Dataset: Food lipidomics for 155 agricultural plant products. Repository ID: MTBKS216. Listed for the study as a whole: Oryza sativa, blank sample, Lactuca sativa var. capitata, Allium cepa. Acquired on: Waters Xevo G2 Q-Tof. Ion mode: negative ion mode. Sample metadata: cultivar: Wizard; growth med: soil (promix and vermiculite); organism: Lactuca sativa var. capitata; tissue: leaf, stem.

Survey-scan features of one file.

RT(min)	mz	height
4.63	792.528	2.0e2
4.63	844.579	1.6e2
4.64	829.579	6.6e2
4.65	792.550	4.4e2
4.65	693.451	4.3e2
4.65	1014.527	4.1e2
4.65	823.562	2.4e2
4.66	571.498	5.3e2
4.66	898.594	3.6e2
4.66	853.528	3.5e2
4.66	819.563	2.4e2
4.66	899.576	2.3e2
4.67	715.528	6.3e2
4.67	824.545	4.1e2
4.67	745.502	1.7e2
4.68	793.540	4.6e2
4.68	1014.554	4.2e2
4.68	816.578	3.6e2
4.68	813.561	3.3e2
4.68	573.492	2.6e2
4.68	144.885	2.5e2
4.68	950.517	2.2e2
4.68	686.482	1.9e2
4.69	142.881	3.8e2
4.69	160.841	1.6e2
4.70	1275.874	5.7e2
4.70	933.509	4.9e2
4.70	1004.562	3.8e2
4.70	689.560	2.7e2
4.70	992.678	2.7e2
4.71	991.656	5.4e2
4.71	625.545	3.5e2
4.72	662.535	4.8e2
4.72	1018.548	3.9e2
4.72	982.546	2.4e2
4.74	670.563	6.8e2
4.74	944.494	6.3e2
4.74	1001.530	5.9e2
4.74	1015.524	4.6e2
4.74	995.524	3.2e2
4.74	994.536	3.2e2
4.74	1025.527	2.4e2
4.74	1044.562	2.2e2
4.74	1021.519	4.5e2
4.74	999.529	2.7e2
4.74	1095.390	2.5e2
4.76	817.576	3.7e2
4.76	1045.519	2.0e2
4.77	1010.533	5.9e2
4.77	975.536	3.6e2
4.77	714.520	3.0e2
4.77	1006.495	2.3e2
4.77	960.689	2.1e2
4.77	1049.558	1.9e2
4.79	902.656	3.6e2
4.79	890.658	3.1e2
4.79	918.654	1.6e2
4.81	929.646	6.8e2
4.81	994.498	6.5e2
4.81	1558.190	1.9e2
4.81	124.050	1.6e2
4.83	106.037	2.9e2
4.83	918.606	2.2e2
4.83	884.652	2.0e2
4.83	906.647	1.6e2
4.85	938.635	4.0e2
4.85	855.614	3.0e2
4.86	841.574	3.3e2
4.86	322.718	2.3e2
4.86	826.559	6.5e2
4.86	858.623	2.8e2
4.86	816.656	2.3e2
4.86	948.592	1.9e2
4.87	820.579	4.4e2
4.87	187.943	2.9e2
4.87	822.559	1.8e2
4.87	1019.689	1.8e2
4.87	818.567	4.1e2
4.87	697.485	3.8e2
4.87	693.465	3.7e2
4.87	694.457	3.3e2
4.87	142.883	2.7e2
4.87	714.502	2.4e2
4.88	800.546	3.3e2
4.88	662.536	3.0e2
4.88	933.504	2.7e2
4.88	794.585	2.1e2
4.88	691.434	2.1e2
4.88	744.560	4.7e2
4.88	197.807	3.8e2
4.88	689.578	2.5e2
4.88	1007.624	3.3e2
4.88	846.585	2.6e2
4.89	651.471	3.3e2
4.89	182.837	2.0e2
4.89	976.547	1.6e2
4.89	695.472	6.1e2
4.89	803.557	5.9e2
4.89	842.589	3.2e2
4.89	219.843	1.9e2
4.89	452.359	1.7e2
4.90	913.655	4.4e2
4.90	661.505	3.5e2
4.90	819.544	3.2e2
4.90	195.808	3.2e2
4.90	662.553	5.8e2
4.90	792.539	2.9e2
4.90	914.693	2.4e2
4.90	468.447	1.8e2
4.91	816.564	6.6e2
4.91	877.633	4.3e2
4.91	947.598	3.4e2
4.91	847.586	3.2e2
4.91	812.547	3.2e2
4.91	685.470	2.9e2
4.91	758.483	2.8e2
4.91	828.578	4.4e2
4.91	842.602	4.2e2
4.91	144.880	3.1e2
4.91	644.540	2.1e2
4.91	934.525	1.8e2
4.91	975.579	1.8e2
4.91	990.477	1.7e2
4.91	804.585	5.6e2
4.91	939.542	4.7e2
4.91	714.507	2.0e2
4.91	320.715	1.6e2
4.92	815.580	5.3e2
4.92	925.497	5.1e2
4.92	974.538	3.8e2
4.92	142.881	3.5e2
4.92	948.613	3.1e2
4.92	1005.525	2.6e2
4.92	670.451	1.8e2
4.92	195.806	3.1e2
4.92	798.630	1.9e2
4.92	974.712	1.6e2
4.93	973.551	3.1e2
4.93	994.489	1.6e2
4.93	987.489	5.9e2
4.93	697.481	2.1e2
4.93	834.613	6.1e2
4.93	734.601	1.7e2
4.94	669.453	3.6e2
4.94	800.549	6.3e2
4.94	672.473	2.9e2
4.94	988.482	2.8e2
4.94	769.577	2.2e2
4.95	675.551	3.1e2
4.95	926.491	2.8e2
4.95	485.288	2.1e2
4.95	106.038	2.0e2
4.95	845.604	1.6e2
4.95	1003.491	5.2e2
4.95	857.596	4.0e2
4.95	873.612	2.9e2
4.95	896.619	2.6e2
4.95	322.716	2.4e2
4.95	670.457	2.0e2
4.95	137.011	1.8e2
4.95	742.546	1.7e2
4.96	901.551	1.6e2
4.96	180.846	4.8e2
4.96	654.574	3.3e2
4.96	702.586	3.2e2
4.96	676.551	2.8e2
4.96	939.555	2.6e2
4.96	743.492	1.8e2
4.97	674.549	6.2e2
4.97	842.601	4.0e2
4.97	975.718	3.4e2
4.98	822.571	3.2e2
4.98	142.883	2.6e2
4.98	127.051	2.2e2
4.98	532.450	6.4e2
4.98	815.572	4.6e2
4.98	829.583	3.8e2
4.98	106.043	2.7e2
4.98	745.505	2.0e2
4.98	925.478	2.0e2
4.98	800.520	1.8e2
4.99	974.724	4.9e2
4.99	831.593	4.4e2
4.99	489.465	3.6e2
4.99	934.515	2.8e2
4.99	139.050	1.9e2
5.00	996.712	5.5e2
5.00	669.448	5.2e2
5.00	696.466	4.7e2
5.00	691.436	3.5e2
5.00	846.587	2.2e2
5.00	596.459	2.2e2
5.00	197.807	5.6e2
5.00	672.466	3.9e2
5.00	320.725	1.9e2
5.00	884.552	3.4e2
5.00	683.470	2.5e2
5.00	160.840	2.4e2
5.01	912.687	3.6e2
5.01	820.562	2.5e2
